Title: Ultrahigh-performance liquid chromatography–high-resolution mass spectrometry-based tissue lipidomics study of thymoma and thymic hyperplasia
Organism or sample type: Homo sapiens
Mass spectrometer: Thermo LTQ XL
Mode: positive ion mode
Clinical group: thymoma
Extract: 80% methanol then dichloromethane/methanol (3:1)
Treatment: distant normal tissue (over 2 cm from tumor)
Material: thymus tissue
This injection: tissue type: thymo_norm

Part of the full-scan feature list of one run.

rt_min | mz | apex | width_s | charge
0.53 | 122.081 | 1.1e4 | 6 | -
0.53 | 606.264 | 1.0e4 | 6 | -
0.54 | 409.181 | 7.2e4 | 5 | 1
0.54 | 453.207 | 5.5e4 | 6 | 1
0.54 | 256.175 | 4.7e4 | 5 | -
0.54 | 172.094 | 4.2e4 | 4 | -
0.54 | 277.104 | 4.1e4 | 6 | -
0.54 | 274.881 | 3.8e4 | 4 | -
0.54 | 358.200 | 3.7e4 | 6 | -
0.54 | 292.180 | 3.3e4 | 4 | -
0.54 | 497.232 | 3.2e4 | 5 | -
0.54 | 354.893 | 3.2e4 | 4 | -
0.54 | 169.985 | 3.2e4 | 5 | -
0.54 | 203.150 | 3.1e4 | 5 | -
0.54 | 246.170 | 2.8e4 | 4 | -
0.54 | 140.068 | 2.2e4 | 5 | -
0.54 | 218.919 | 2.1e4 | 4 | -
0.54 | 127.072 | 2.0e4 | 4 | -
0.54 | 566.885 | 2.0e4 | 4 | -
0.54 | 232.154 | 2.0e4 | 5 | -
0.54 | 268.180 | 1.9e4 | 4 | -
0.54 | 191.040 | 1.9e4 | 5 | -
0.54 | 286.906 | 1.8e4 | 4 | -
0.54 | 412.207 | 1.8e4 | 9 | -
0.54 | 475.322 | 1.6e4 | 4 | -
0.54 | 370.867 | 1.6e4 | 4 | -
0.54 | 498.898 | 1.5e4 | 4 | -
0.54 | 572.254 | 1.5e4 | 4 | -
0.54 | 189.123 | 1.3e4 | 4 | -
0.54 | 410.853 | 1.3e4 | 4 | -
0.54 | 608.382 | 1.3e4 | 5 | -
0.54 | 290.855 | 1.2e4 | 4 | -
0.54 | 198.671 | 1.2e4 | 9 | -
0.54 | 123.971 | 1.2e4 | 5 | -
0.54 | 198.669 | 1.2e4 | 14 | -
0.54 | 107.966 | 1.1e4 | 4 | -
0.54 | 234.893 | 7.6e3 | 4 | -
0.54 | 172.119 | 7.5e3 | 4 | -
0.56 | 182.081 | 8.9e4 | 6 | -
0.56 | 171.028 | 6.8e4 | 4 | -
0.56 | 321.130 | 6.4e4 | 6 | -
0.56 | 290.211 | 6.4e4 | 4 | -
0.56 | 446.885 | 5.8e4 | 4 | -
0.56 | 368.870 | 4.7e4 | 4 | -
0.56 | 148.003 | 4.3e4 | 5 | -
0.56 | 229.154 | 4.0e4 | 6 | -
0.56 | 378.898 | 3.9e4 | 5 | -
0.56 | 227.111 | 3.7e4 | 4 | -
0.56 | 173.078 | 3.5e4 | 4 | -
0.56 | 306.263 | 3.5e4 | 4 | -
0.56 | 136.048 | 3.5e4 | 4 | -
0.56 | 154.058 | 3.3e4 | 5 | -
0.56 | 516.329 | 3.1e4 | 4 | -
0.56 | 370.161 | 3.1e4 | 9 | -
0.56 | 232.896 | 3.1e4 | 5 | -
0.56 | 155.079 | 2.9e4 | 3 | -
0.56 | 300.883 | 2.8e4 | 4 | -
0.56 | 227.175 | 2.4e4 | 8 | -
0.56 | 249.157 | 2.4e4 | 4 | -
0.56 | 198.673 | 2.3e4 | 8 | -
0.56 | 276.878 | 2.2e4 | 4 | -
0.56 | 488.869 | 2.2e4 | 4 | -
0.56 | 580.249 | 1.9e4 | 12 | -
0.56 | 176.935 | 1.9e4 | 6 | -
0.56 | 439.190 | 1.8e4 | 4 | -
0.56 | 429.305 | 1.6e4 | 4 | -
0.56 | 392.142 | 1.5e4 | 6 | -
0.56 | 356.145 | 1.5e4 | 7 | -
0.56 | 588.251 | 1.4e4 | 5 | -
0.56 | 162.109 | 1.4e4 | 7 | -
0.56 | 233.078 | 1.3e4 | 4 | -
0.56 | 424.171 | 1.2e4 | 6 | -
0.56 | 420.882 | 1.2e4 | 4 | -
0.56 | 216.063 | 1.2e4 | 10 | -
0.56 | 622.257 | 1.1e4 | 5 | -
0.56 | 439.154 | 1.0e4 | 5 | -
0.56 | 243.085 | 9.9e3 | 4 | -
0.57 | 340.157 | 7.8e4 | 5 | 1
0.57 | 120.065 | 7.7e4 | 6 | -
0.57 | 242.925 | 5.9e4 | 5 | -
0.57 | 105.041 | 4.4e4 | 5 | -
0.57 | 190.911 | 4.2e4 | 5 | -
0.57 | 548.258 | 4.2e4 | 7 | 1
0.57 | 566.269 | 3.9e4 | 7 | 1
0.57 | 133.096 | 3.6e4 | 5 | -
0.57 | 550.274 | 3.4e4 | 8 | -
0.57 | 532.263 | 3.3e4 | 7 | -
0.57 | 528.290 | 2.6e4 | 6 | -
0.57 | 524.259 | 2.5e4 | 6 | -
0.57 | 490.283 | 2.4e4 | 4 | 1
0.57 | 112.895 | 2.2e4 | 4 | -
0.57 | 172.133 | 2.1e4 | 7 | -
0.57 | 150.058 | 2.0e4 | 8 | -
0.57 | 572.262 | 1.9e4 | 3 | -
0.57 | 139.049 | 1.9e4 | 6 | -
0.57 | 582.264 | 1.8e4 | 9 | -
0.57 | 564.253 | 1.6e4 | 7 | -
0.57 | 309.155 | 1.6e4 | 4 | -
0.57 | 288.253 | 1.5e4 | 6 | -
0.57 | 205.096 | 1.5e4 | 5 | -
0.57 | 334.294 | 1.3e4 | 4 | -
0.57 | 614.254 | 1.3e4 | 4 | -
0.57 | 570.242 | 1.2e4 | 4 | -
0.57 | 604.247 | 1.2e4 | 7 | -
0.57 | 194.115 | 1.1e4 | 4 | -
0.57 | 540.253 | 1.1e4 | 6 | -
0.57 | 196.869 | 8.0e3 | 12 | -
0.59 | 544.361 | 6.2e4 | 4 | -
0.59 | 526.274 | 4.4e4 | 6 | 1
0.59 | 530.246 | 2.7e4 | 4 | -
0.59 | 490.275 | 2.4e4 | 4 | -
0.59 | 550.310 | 2.4e4 | 6 | -
0.59 | 188.175 | 2.3e4 | 11 | -
0.59 | 598.259 | 2.1e4 | 7 | -
0.59 | 293.160 | 2.0e4 | 4 | -
0.59 | 314.099 | 1.8e4 | 10 | -
0.59 | 556.262 | 1.8e4 | 5 | -
0.59 | 332.218 | 1.6e4 | 5 | -
0.59 | 570.337 | 1.5e4 | 12 | -
0.59 | 506.248 | 1.1e4 | 5 | -
0.59 | 546.255 | 1.1e4 | 6 | -
0.59 | 574.309 | 1.0e4 | 4 | -
0.59 | 560.296 | 8.4e3 | 10 | -
0.60 | 510.280 | 7.4e4 | 8 | 1
0.60 | 387.179 | 5.6e4 | 6 | 1
0.60 | 583.277 | 5.4e4 | 4 | 1
0.60 | 106.049 | 4.1e4 | 7 | -
0.60 | 258.110 | 3.0e4 | 4 | -
0.60 | 552.326 | 2.9e4 | 11 | 1
0.60 | 122.924 | 2.4e4 | 4 | -
0.60 | 568.321 | 2.3e4 | 5 | -
0.60 | 624.273 | 2.0e4 | 6 | -
0.60 | 522.244 | 1.9e4 | 11 | -
0.60 | 544.285 | 1.8e4 | 9 | -
0.60 | 552.290 | 1.8e4 | 10 | -
0.60 | 558.281 | 1.7e4 | 10 | -
0.60 | 130.049 | 1.5e4 | 12 | -
0.60 | 186.148 | 1.1e4 | 4 | -
0.60 | 334.234 | 9.7e3 | 5 | -
0.62 | 296.255 | 7.2e4 | 4 | -
0.62 | 508.264 | 7.0e4 | 6 | 1
0.62 | 432.258 | 3.5e4 | 6 | 1
0.62 | 273.493 | 2.6e4 | 11 | -
0.62 | 384.307 | 2.6e4 | 4 | -
0.62 | 340.281 | 2.4e4 | 4 | -
0.62 | 546.303 | 2.0e4 | 6 | -
0.62 | 535.284 | 1.8e4 | 9 | -
0.62 | 682.425 | 1.4e4 | 4 | -
0.62 | 530.272 | 1.1e4 | 6 | -
0.63 | 516.269 | 6.6e4 | 8 | 1
0.63 | 198.675 | 2.8e4 | 7 | -
0.63 | 228.196 | 2.3e4 | 6 | -
0.63 | 514.251 | 2.1e4 | 6 | -
0.63 | 661.448 | 1.9e4 | 5 | -
0.63 | 406.351 | 1.6e4 | 6 | -
0.63 | 527.290 | 1.5e4 | 5 | -
0.63 | 576.313 | 1.5e4 | 9 | -
0.63 | 558.314 | 1.3e4 | 6 | -
0.63 | 1010.557 | 1.2e4 | 12 | -
0.63 | 648.275 | 1.1e4 | 9 | -
0.65 | 534.316 | 5.0e4 | 5 | 1
0.65 | 524.274 | 3.9e4 | 7 | -
0.65 | 433.225 | 3.0e4 | 4 | -
0.65 | 453.149 | 2.9e4 | 4 | -
0.65 | 198.677 | 2.6e4 | 12 | -
0.65 | 275.260 | 2.4e4 | 5 | -
0.65 | 660.444 | 2.2e4 | 5 | -
0.65 | 852.413 | 2.1e4 | 5 | -
0.65 | 108.060 | 2.1e4 | 6 | -
0.65 | 794.700 | 2.1e4 | 11 | -
0.65 | 429.314 | 2.1e4 | 10 | -
0.65 | 170.066 | 2.0e4 | 5 | -
0.65 | 460.292 | 1.9e4 | 9 | -
0.65 | 274.712 | 1.5e4 | 5 | -
0.65 | 618.211 | 1.5e4 | 7 | -
0.65 | 483.246 | 1.5e4 | 9 | -
0.65 | 528.266 | 1.4e4 | 8 | -
0.65 | 312.252 | 1.4e4 | 12 | -
0.65 | 460.237 | 1.3e4 | 8 | -
0.65 | 503.308 | 1.3e4 | 6 | -
0.65 | 460.232 | 1.2e4 | 4 | -
0.65 | 570.258 | 1.2e4 | 7 | -
0.65 | 437.204 | 1.1e4 | 7 | -
0.65 | 576.328 | 1.1e4 | 10 | -
0.65 | 556.241 | 9.8e3 | 6 | -
0.65 | 1142.259 | 7.9e3 | 16 | -
0.66 | 542.284 | 6.0e4 | 9 | 1
0.66 | 560.332 | 5.9e4 | 7 | 1
0.66 | 196.790 | 4.4e4 | 14 | -
0.66 | 283.741 | 4.1e4 | 13 | -
0.66 | 534.280 | 4.1e4 | 11 | -
0.66 | 244.264 | 3.1e4 | 4 | -
0.66 | 433.250 | 2.3e4 | 8 | -
0.66 | 214.252 | 1.6e4 | 4 | -
0.66 | 818.407 | 1.6e4 | 4 | -
0.66 | 564.264 | 1.6e4 | 12 | -
0.68 | 488.298 | 6.0e4 | 9 | 1
0.68 | 275.283 | 5.9e4 | 7 | -
0.68 | 718.500 | 2.7e4 | 4 | -
0.68 | 200.237 | 2.3e4 | 5 | -
0.68 | 310.237 | 2.0e4 | 12 | -
0.68 | 732.500 | 2.0e4 | 4 | -
0.68 | 965.948 | 1.7e4 | 12 | -
0.68 | 608.278 | 1.3e4 | 8 | -
0.68 | 486.283 | 1.2e4 | 6 | -
0.68 | 292.226 | 1.1e4 | 8 | -
0.68 | 133.060 | 1.1e4 | 16 | -
0.68 | 134.044 | 1.1e4 | 8 | -
0.68 | 186.043 | 1.1e4 | 8 | -
0.69 | 288.289 | 4.8e4 | 5 | -
0.69 | 512.295 | 4.3e4 | 8 | 1
0.69 | 540.267 | 4.2e4 | 9 | 1
0.69 | 554.341 | 2.5e4 | 7 | 1
0.69 | 156.076 | 2.2e4 | 12 | -
0.69 | 555.523 | 1.5e4 | 4 | -
0.69 | 115.068 | 8.4e3 | 7 | -
0.69 | 568.300 | 7.3e3 | 8 | -
0.71 | 496.301 | 7.3e4 | 7 | 1
0.71 | 538.347 | 5.1e4 | 7 | 1
0.71 | 286.310 | 4.8e4 | 4 | -
0.71 | 316.284 | 4.1e4 | 6 | -
0.71 | 544.300 | 3.2e4 | 8 | -
0.71 | 186.221 | 2.6e4 | 4 | -
0.71 | 117.138 | 2.1e4 | 11 | -
0.71 | 291.272 | 2.0e4 | 12 | -
0.71 | 554.347 | 1.9e4 | 9 | 1
0.71 | 343.294 | 1.8e4 | 6 | -
0.71 | 314.268 | 1.8e4 | 8 | -
0.71 | 256.263 | 1.7e4 | 5 | -
0.71 | 474.283 | 1.1e4 | 8 | -
0.71 | 708.453 | 8.6e3 | 7 | -
0.72 | 546.316 | 2.3e4 | 6 | -
0.72 | 686.460 | 1.7e4 | 4 | 1
0.72 | 145.169 | 1.7e4 | 13 | -
0.72 | 370.294 | 8.3e3 | 5 | -
0.74 | 390.356 | 6.5e4 | 5 | 1
0.74 | 339.300 | 4.4e4 | 5 | 1
0.74 | 278.247 | 3.9e4 | 6 | 1
0.74 | 243.135 | 3.0e4 | 5 | -
0.74 | 169.076 | 2.6e4 | 6 | -
0.74 | 220.112 | 2.4e4 | 5 | -
0.74 | 316.224 | 1.9e4 | 6 | -
0.74 | 294.206 | 1.8e4 | 5 | -
0.74 | 706.425 | 1.5e4 | 5 | -
0.74 | 259.109 | 1.3e4 | 4 | -
0.74 | 690.430 | 1.3e4 | 6 | 1
0.74 | 357.310 | 1.2e4 | 5 | -
0.74 | 734.457 | 1.1e4 | 6 | -
0.74 | 704.512 | 1.0e4 | 5 | -
0.74 | 256.175 | 9.6e3 | 7 | -
0.74 | 115.122 | 9.1e3 | 6 | -
0.75 | 266.212 | 5.7e4 | 5 | -
0.75 | 221.153 | 5.6e4 | 5 | -
0.75 | 660.486 | 1.4e4 | 5 | -
0.75 | 116.143 | 1.2e4 | 6 | -
0.75 | 111.091 | 8.8e3 | 8 | -
0.77 | 320.255 | 8.7e4 | 5 | 1
0.77 | 359.326 | 5.2e4 | 6 | -
0.77 | 528.408 | 3.2e4 | 6 | -
0.77 | 484.382 | 2.7e4 | 6 | -
0.77 | 572.433 | 2.6e4 | 6 | 1
0.77 | 206.096 | 2.4e4 | 5 | -
0.77 | 522.258 | 1.7e4 | 4 | -
0.77 | 569.522 | 1.5e4 | 6 | -
0.77 | 616.460 | 1.4e4 | 5 | -
0.77 | 732.440 | 1.2e4 | 6 | 1
0.77 | 358.366 | 1.1e4 | 6 | -
0.77 | 186.148 | 7.7e3 | 6 | -
0.77 | 270.243 | 7.7e3 | 7 | -
0.77 | 314.341 | 7.5e3 | 6 | -
0.78 | 258.279 | 8.4e4 | 5 | 1
0.78 | 638.327 | 4.0e4 | 5 | 1
0.78 | 336.229 | 2.7e4 | 6 | -
0.78 | 546.280 | 2.5e4 | 5 | -
0.78 | 336.250 | 2.5e4 | 5 | -
0.78 | 440.356 | 2.0e4 | 5 | -
0.78 | 498.256 | 1.4e4 | 4 | -
0.78 | 576.407 | 1.4e4 | 5 | -
0.78 | 352.224 | 1.3e4 | 4 | -
0.78 | 163.116 | 1.2e4 | 4 | -
0.78 | 195.122 | 8.7e3 | 7 | -
0.78 | 297.289 | 7.1e3 | 4 | -
0.80 | 279.159 | 1.0e5 | 5 | 1
0.80 | 522.281 | 1.0e5 | 5 | 1
0.80 | 444.331 | 5.9e4 | 5 | -
0.80 | 389.111 | 4.6e4 | 5 | -
0.80 | 488.357 | 3.0e4 | 5 | 1
0.80 | 532.382 | 2.9e4 | 5 | -
0.80 | 295.227 | 1.6e4 | 5 | -
0.80 | 810.551 | 1.5e4 | 5 | 1
0.80 | 406.137 | 1.5e4 | 5 | -
0.80 | 416.266 | 1.5e4 | 4 | -
0.80 | 322.273 | 1.3e4 | 5 | -
0.80 | 854.579 | 1.2e4 | 5 | -
0.80 | 564.246 | 1.2e4 | 5 | -
0.80 | 316.320 | 9.7e3 | 4 | -
0.80 | 493.313 | 8.8e3 | 5 | -
0.80 | 369.346 | 8.1e3 | 11 | -
0.81 | 566.319 | 6.0e4 | 5 | 1
0.81 | 400.304 | 4.9e4 | 5 | -
0.81 | 356.278 | 3.0e4 | 6 | -
0.81 | 722.502 | 2.7e4 | 5 | -
0.81 | 449.285 | 2.1e4 | 5 | -
0.81 | 766.527 | 1.8e4 | 4 | -
0.81 | 516.305 | 1.4e4 | 5 | -
0.81 | 396.330 | 1.3e4 | 4 | -
0.81 | 424.341 | 1.2e4 | 5 | -
0.81 | 1019.613 | 1.2e4 | 5 | -
0.81 | 352.304 | 8.4e3 | 5 | -
0.81 | 898.607 | 8.0e3 | 5 | -
0.83 | 977.558 | 3.3e4 | 6 | 1
0.83 | 520.308 | 3.3e4 | 8 | -
0.83 | 634.449 | 3.1e4 | 4 | 1
0.83 | 678.475 | 2.9e4 | 6 | -
0.83 | 1069.622 | 1.7e4 | 4 | -
0.83 | 582.292 | 1.6e4 | 5 | -
0.83 | 308.294 | 1.3e4 | 4 | -
0.83 | 546.255 | 1.2e4 | 4 | -
0.84 | 1045.621 | 9.8e4 | 5 | 1
0.84 | 953.559 | 4.4e4 | 4 | 1
0.84 | 108.844 | 3.5e4 | 3 | -
0.84 | 590.424 | 3.4e4 | 4 | 1
0.84 | 540.246 | 3.1e4 | 5 | -
0.84 | 1063.668 | 2.9e4 | 4 | -
0.84 | 995.605 | 2.7e4 | 4 | 1
0.84 | 1001.556 | 2.3e4 | 6 | 1
0.84 | 526.322 | 2.1e4 | 6 | -
0.84 | 1025.554 | 1.7e4 | 4 | 1
0.84 | 794.715 | 1.5e4 | 5 | -
0.84 | 418.387 | 1.4e4 | 4 | -
0.84 | 484.279 | 1.4e4 | 7 | -
0.84 | 361.272 | 1.4e4 | 6 | -
0.84 | 844.531 | 9.7e3 | 5 | -
0.86 | 558.293 | 4.5e4 | 6 | 1
0.86 | 1039.667 | 3.8e4 | 4 | 1
0.86 | 929.560 | 3.6e4 | 5 | -
0.86 | 521.354 | 3.6e4 | 5 | -
0.86 | 544.359 | 3.4e4 | 6 | -
0.86 | 546.397 | 3.4e4 | 5 | -
0.86 | 125.574 | 2.8e4 | 5 | -
0.86 | 130.086 | 2.7e4 | 9 | -
0.86 | 198.682 | 2.1e4 | 9 | -
0.86 | 971.605 | 2.1e4 | 4 | -
0.86 | 572.254 | 1.6e4 | 7 | -
0.86 | 611.353 | 1.5e4 | 5 | -
0.86 | 342.372 | 1.4e4 | 5 | -
0.86 | 315.415 | 1.1e4 | 6 | -
0.86 | 196.709 | 1.0e4 | 31 | -
0.86 | 524.433 | 9.5e3 | 24 | -
0.86 | 1071.639 | 9.2e3 | 5 | -
0.86 | 1142.262 | 7.3e3 | 8 | -
0.87 | 196.788 | 3.9e4 | 12 | -
0.87 | 198.679 | 2.3e4 | 4 | -
0.87 | 337.273 | 1.8e4 | 4 | -
0.87 | 460.281 | 1.8e4 | 4 | 1
0.87 | 241.488 | 1.1e4 | 5 | -
0.87 | 1043.605 | 1.1e4 | 4 | -
0.87 | 196.870 | 9.7e3 | 27 | -
0.87 | 1024.651 | 8.9e3 | 4 | -
0.87 | 444.403 | 8.9e3 | 4 | -
0.87 | 119.825 | 8.7e3 | 4 | -
0.87 | 190.807 | 8.0e3 | 21 | -
0.89 | 520.361 | 5.1e4 | 7 | -
0.89 | 106.177 | 3.7e4 | 4 | -
0.89 | 119.574 | 3.0e4 | 6 | -
0.89 | 273.493 | 2.6e4 | 8 | -
0.89 | 482.322 | 2.4e4 | 6 | -
0.89 | 706.425 | 1.9e4 | 10 | 1
0.89 | 794.699 | 1.7e4 | 7 | -
0.89 | 724.437 | 1.1e4 | 11 | -
0.89 | 732.545 | 1.1e4 | 5 | -
0.90 | 400.377 | 3.8e4 | 6 | -
0.90 | 508.337 | 3.1e4 | 6 | 1
0.90 | 286.310 | 2.4e4 | 4 | -
0.90 | 516.247 | 2.1e4 | 7 | -
0.90 | 652.380 | 1.6e4 | 5 | -
0.90 | 644.491 | 1.5e4 | 4 | -
0.90 | 748.436 | 1.4e4 | 5 | -
0.90 | 658.507 | 1.3e4 | 4 | -
0.90 | 688.520 | 1.1e4 | 5 | -
0.90 | 762.451 | 1.1e4 | 14 | -
0.90 | 479.508 | 7.4e3 | 4 | -
0.92 | 720.441 | 5.9e4 | 6 | 1
0.92 | 1023.638 | 5.7e4 | 5 | 1
0.92 | 400.341 | 4.7e4 | 4 | -
0.92 | 982.593 | 4.7e4 | 8 | -
0.92 | 648.384 | 4.7e4 | 4 | 1
0.92 | 666.394 | 3.4e4 | 5 | 1
0.92 | 600.466 | 3.1e4 | 4 | 1
0.92 | 624.385 | 2.9e4 | 10 | -
0.92 | 466.292 | 2.8e4 | 4 | -
0.92 | 738.452 | 2.7e4 | 5 | 1
0.92 | 198.675 | 2.2e4 | 18 | -
0.92 | 548.253 | 2.2e4 | 6 | -
0.92 | 1031.602 | 2.1e4 | 11 | 1
0.92 | 676.415 | 2.0e4 | 6 | -
0.92 | 732.441 | 1.9e4 | 9 | -
0.92 | 596.353 | 1.6e4 | 4 | -
0.92 | 455.358 | 1.4e4 | 4 | -
0.92 | 668.410 | 1.4e4 | 5 | -
